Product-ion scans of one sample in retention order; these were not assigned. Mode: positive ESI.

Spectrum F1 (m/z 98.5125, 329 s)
m/e | height
--- | ---
56.9655 | 100
70.0658 | 2

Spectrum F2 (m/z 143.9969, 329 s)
m/e | height
--- | ---
56.9653 | 3
70.0657 | 5
84.0448 | 2
84.9601 | 100
98.0604 | 14
98.0968 | 11
102.9707 | 17
120.9809 | 3
125.9863 | 5
143.9959 | 3

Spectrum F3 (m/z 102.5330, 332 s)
m/e | height
--- | ---
56.9655 | 100
70.0130 | 11
79.0184 | 48
88.0235 | 25

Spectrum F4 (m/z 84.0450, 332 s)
m/e | height
--- | ---
56.0502 | 21
84.0448 | 100

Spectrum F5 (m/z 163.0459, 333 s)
m/e | height
--- | ---
80.9454 | 6
84.9602 | 6
105.0338 | 8
116.9662 | 7
122.0189 | 8
138.0341 | 7
139.9821 | 14
140.0297 | 100
163.0458 | 53

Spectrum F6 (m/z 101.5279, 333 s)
m/e | height
--- | ---
56.9655 | 100
59.0610 | 3
70.0131 | 16
79.0183 | 50
88.0235 | 16

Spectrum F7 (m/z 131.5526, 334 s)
m/e | height
--- | ---
60.9871 | 4
69.0705 | 3
78.9975 | 5
80.9933 | 3
86.0968 | 51
97.0079 | 11
99.0036 | 53
104.0090 | 4
120.0236 | 2
122.0193 | 100

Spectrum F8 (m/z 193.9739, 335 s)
m/e | height
--- | ---
56.9655 | 3
58.0658 | 28
107.0494 | 18
135.0441 | 100
152.9470 | 3
170.9575 | 2
176.0711 | 3

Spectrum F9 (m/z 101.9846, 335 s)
m/e | height
--- | ---
56.9655 | 100
70.0131 | 15
79.0184 | 51
88.0236 | 23

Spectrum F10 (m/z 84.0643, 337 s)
m/e | height
--- | ---
56.0502 | 100

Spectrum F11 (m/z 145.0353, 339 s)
m/e | height
--- | ---
60.9872 | 4
62.9297 | 4
78.9975 | 6
84.9601 | 2
97.0080 | 11
104.0088 | 3
121.9662 | 7
122.0193 | 100
145.0352 | 18

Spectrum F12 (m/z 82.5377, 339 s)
m/e | height
--- | ---
55.0549 | 100
56.0501 | 27
56.9653 | 28
58.9051 | 27

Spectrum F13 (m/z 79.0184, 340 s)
m/e | height
--- | ---
51.0689 | 6
51.7286 | 4
52.1501 | 5
53.5994 | 5
61.0113 | 9
61.6584 | 5
62.8605 | 6
63.9985 | 37
71.0499 | 23
79.0217 | 100

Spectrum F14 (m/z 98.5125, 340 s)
m/e | height
--- | ---
56.9655 | 100
70.0657 | 3

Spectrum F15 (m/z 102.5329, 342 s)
m/e | height
--- | ---
56.9655 | 100
70.0132 | 8
79.0184 | 41
88.0237 | 22

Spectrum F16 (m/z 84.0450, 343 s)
m/e | height
--- | ---
56.0502 | 21
84.0449 | 100

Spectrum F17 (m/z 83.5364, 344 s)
m/e | height
--- | ---
56.0503 | 100
70.4655 | 43
73.0374 | 49
74.4907 | 49

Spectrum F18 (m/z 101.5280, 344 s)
m/e | height
--- | ---
56.9655 | 100
59.0611 | 4
70.0131 | 16
79.0184 | 49
88.0236 | 16

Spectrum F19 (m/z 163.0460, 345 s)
m/e | height
--- | ---
80.9456 | 4
84.9602 | 7
105.0339 | 10
116.9664 | 9
122.0191 | 7
138.0343 | 7
139.9821 | 17
140.0298 | 100
163.0458 | 66

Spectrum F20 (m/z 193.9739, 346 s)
m/e | height
--- | ---
58.0658 | 26
107.0494 | 17
135.0441 | 100
176.0702 | 2

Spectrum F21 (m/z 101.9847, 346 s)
m/e | height
--- | ---
56.9655 | 100
70.0132 | 14
79.0184 | 47
88.0236 | 21

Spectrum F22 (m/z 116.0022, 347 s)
m/e | height
--- | ---
56.9655 | 22
58.0658 | 2
60.0451 | 5
70.0657 | 100
71.0499 | 3
74.0241 | 4
74.0602 | 2
82.9577 | 2
88.0763 | 4
98.0602 | 3

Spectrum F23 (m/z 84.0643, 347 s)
m/e | height
--- | ---
53.0564 | 5
56.0502 | 100
80.9411 | 4

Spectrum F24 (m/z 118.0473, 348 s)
m/e | height
--- | ---
55.0550 | 14
58.0658 | 88
59.0736 | 94
72.0814 | 100

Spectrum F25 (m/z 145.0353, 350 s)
m/e | height
--- | ---
60.9871 | 4
62.9297 | 4
78.9975 | 7
84.9601 | 2
97.0079 | 12
99.0034 | 2
104.0088 | 4
120.0239 | 2
121.9663 | 10
122.0193 | 100
140.0301 | 2
145.0352 | 21

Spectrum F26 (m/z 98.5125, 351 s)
m/e | height
--- | ---
56.9655 | 100
71.0508 | 3

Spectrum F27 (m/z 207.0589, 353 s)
m/e | height
--- | ---
55.0301 | 3
56.9656 | 15
73.0655 | 6
83.0608 | 4
84.9602 | 4
124.0867 | 4
136.9464 | 5
148.0863 | 5
154.9576 | 36
163.9625 | 100
165.1138 | 17
172.9682 | 32
186.9791 | 7

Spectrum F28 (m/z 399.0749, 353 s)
m/e | height
--- | ---
53.0394 | 2
56.9655 | 26
70.0306 | 3
84.9602 | 9
95.0495 | 5
105.0338 | 68
149.0597 | 67
160.9917 | 2
179.0014 | 21
197.0122 | 94
202.0173 | 3
215.0227 | 26
220.0281 | 14
238.0390 | 3
267.0537 | 11
285.0641 | 3
290.0699 | 3
371.0799 | 21
389.0905 | 2
399.0747 | 100

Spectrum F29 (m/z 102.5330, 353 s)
m/e | height
--- | ---
56.9655 | 100
70.0133 | 13
79.0184 | 36
88.0236 | 13

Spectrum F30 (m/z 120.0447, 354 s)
m/e | height
--- | ---
96.9959 | 6
102.0916 | 100
120.0442 | 11

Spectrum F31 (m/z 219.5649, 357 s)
m/e | height
--- | ---
53.0393 | 5
56.9655 | 16
95.0495 | 11
105.0338 | 100
106.0371 | 6
163.0276 | 5
179.0017 | 7
197.0122 | 29
215.0226 | 8

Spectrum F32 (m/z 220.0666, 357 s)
m/e | height
--- | ---
53.0393 | 4
56.9655 | 15
95.0496 | 11
105.0338 | 100
106.0371 | 9
163.0276 | 6
179.0017 | 6
197.0122 | 27
198.0156 | 3
201.0052 | 3
215.0223 | 7

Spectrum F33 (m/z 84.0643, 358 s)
m/e | height
--- | ---
56.0502 | 100

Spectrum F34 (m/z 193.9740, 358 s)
m/e | height
--- | ---
58.0659 | 28
107.0495 | 20
135.0441 | 100
176.0706 | 3

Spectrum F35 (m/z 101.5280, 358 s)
m/e | height
--- | ---
56.9655 | 100
59.0611 | 3
70.0132 | 16
79.0184 | 50
88.0236 | 16

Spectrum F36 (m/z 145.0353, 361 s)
m/e | height
--- | ---
60.9871 | 4
62.9297 | 5
78.9975 | 5
84.9602 | 3
97.0079 | 13
104.0090 | 4
120.0237 | 3
121.9662 | 13
122.0193 | 100
140.0296 | 3
145.0352 | 20

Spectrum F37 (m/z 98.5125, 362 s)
m/e | height
--- | ---
56.9655 | 100
71.0505 | 3

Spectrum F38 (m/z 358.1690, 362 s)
m/e | height
--- | ---
56.9655 | 6
69.9936 | 2
98.9754 | 2
245.1206 | 2
256.0607 | 3
263.1313 | 6
281.1422 | 5
291.1266 | 4
293.1059 | 2
309.1732 | 2
317.1415 | 33
326.1470 | 28
335.1525 | 100
337.6549 | 16
338.1562 | 3
346.6605 | 5
353.1632 | 18
358.1685 | 26

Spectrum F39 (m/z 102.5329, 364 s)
m/e | height
--- | ---
56.9655 | 100
70.0131 | 14
79.0184 | 35
88.0236 | 18

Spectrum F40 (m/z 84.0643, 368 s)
m/e | height
--- | ---
56.0502 | 100
78.9143 | 4

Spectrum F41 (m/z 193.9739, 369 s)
m/e | height
--- | ---
58.0658 | 22
70.0898 | 5
107.0494 | 18
135.0440 | 100
152.9471 | 5
170.9573 | 4

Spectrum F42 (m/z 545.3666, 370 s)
m/e | height
--- | ---
69.9394 | 2
91.0548 | 14
354.7683 | 3
485.2126 | 3
503.3170 | 5
545.3673 | 100

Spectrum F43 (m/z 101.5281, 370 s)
m/e | height
--- | ---
56.9655 | 100
59.0611 | 4
70.0131 | 14
79.0184 | 47
88.0236 | 16

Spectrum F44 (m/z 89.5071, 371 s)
m/e | height
--- | ---
61.0293 | 14
64.0811 | 7
72.0449 | 10
72.0814 | 100

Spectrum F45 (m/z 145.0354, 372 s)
m/e | height
--- | ---
60.9872 | 4
62.9297 | 8
78.9976 | 6
84.9603 | 2
97.0079 | 14
104.0090 | 3
120.0236 | 2
121.9663 | 17
122.0194 | 100
145.0352 | 23

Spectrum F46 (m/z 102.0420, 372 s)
m/e | height
--- | ---
56.9655 | 100
70.0131 | 15
79.0184 | 49
88.0236 | 21

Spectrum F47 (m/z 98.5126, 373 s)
m/e | height
--- | ---
56.9655 | 100

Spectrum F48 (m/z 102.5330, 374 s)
m/e | height
--- | ---
56.9655 | 100
70.0132 | 8
79.0184 | 44
88.0236 | 20

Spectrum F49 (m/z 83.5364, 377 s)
m/e | height
--- | ---
55.0549 | 9
56.0502 | 100
70.9528 | 6
73.0382 | 7

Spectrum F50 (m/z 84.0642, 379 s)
m/e | height
--- | ---
56.0502 | 100

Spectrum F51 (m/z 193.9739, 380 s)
m/e | height
--- | ---
58.0658 | 26
107.0494 | 18
135.0441 | 100
152.9469 | 3
170.9578 | 2
176.0708 | 2

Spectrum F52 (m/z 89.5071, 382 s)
m/e | height
--- | ---
61.0291 | 22
70.0655 | 4
72.0450 | 6
72.0813 | 100

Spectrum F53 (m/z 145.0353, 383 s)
m/e | height
--- | ---
60.9871 | 4
62.9297 | 9
78.9975 | 5
84.9602 | 3
97.0080 | 12
103.9560 | 2
104.0088 | 3
120.0238 | 3
121.9662 | 22
122.0193 | 100
140.0295 | 3
145.0352 | 24

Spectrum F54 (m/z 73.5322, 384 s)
m/e | height
--- | ---
50.9510 | 13
56.0502 | 100
56.0585 | 14
56.1241 | 12
57.0342 | 31

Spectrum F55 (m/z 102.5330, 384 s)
m/e | height
--- | ---
56.9655 | 100
70.0132 | 10
71.8870 | 3
79.0184 | 43
88.0235 | 22

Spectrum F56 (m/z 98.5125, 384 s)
m/e | height
--- | ---
56.9655 | 100
57.0454 | 4
71.0505 | 4

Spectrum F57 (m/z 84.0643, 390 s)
m/e | height
--- | ---
56.0502 | 100
67.0550 | 4

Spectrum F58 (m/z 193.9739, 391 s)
m/e | height
--- | ---
58.0658 | 23
59.0737 | 3
107.0494 | 19
135.0441 | 100

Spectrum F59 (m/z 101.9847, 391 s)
m/e | height
--- | ---
56.9655 | 100
70.0132 | 14
79.0184 | 49
88.0236 | 24

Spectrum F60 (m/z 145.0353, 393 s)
m/e | height
--- | ---
60.9871 | 3
62.9297 | 14
78.9974 | 6
84.9600 | 3
97.0080 | 14
103.9554 | 4
104.0090 | 4
120.0237 | 2
121.9663 | 29
122.0193 | 100
140.0295 | 3
145.0352 | 25

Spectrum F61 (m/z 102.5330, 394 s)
m/e | height
--- | ---
56.9655 | 100
70.0131 | 10
79.0183 | 37
88.0234 | 20

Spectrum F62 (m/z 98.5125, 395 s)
m/e | height
--- | ---
56.9655 | 100
57.0454 | 5
70.0657 | 5

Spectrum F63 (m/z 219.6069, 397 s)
m/e | height
--- | ---
55.0551 | 3
56.9655 | 100
57.0706 | 71
84.9601 | 4
121.1012 | 4
126.0333 | 4
133.1009 | 3
135.0383 | 4
155.0723 | 3
156.0619 | 4
164.0773 | 20
173.0824 | 9
175.1115 | 12
176.0776 | 32
185.0827 | 45
189.1634 | 3
194.0886 | 11
197.0919 | 4
199.0928 | 13
203.1791 | 4
204.1337 | 4
208.0986 | 26

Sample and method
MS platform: Q Exactive Plus
Study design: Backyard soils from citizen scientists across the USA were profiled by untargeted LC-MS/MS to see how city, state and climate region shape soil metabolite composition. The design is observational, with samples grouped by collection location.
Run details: material: backyard soil; setting: city: Norman; state: OK; extract: methanol/dichloromethane/ethyl acetate/acetonitrile 1:1:1:1; method: C18 reverse phase, positive mode, Q Exactive Plus
Dataset: Universtiy of Oklahoma USA soils 2019
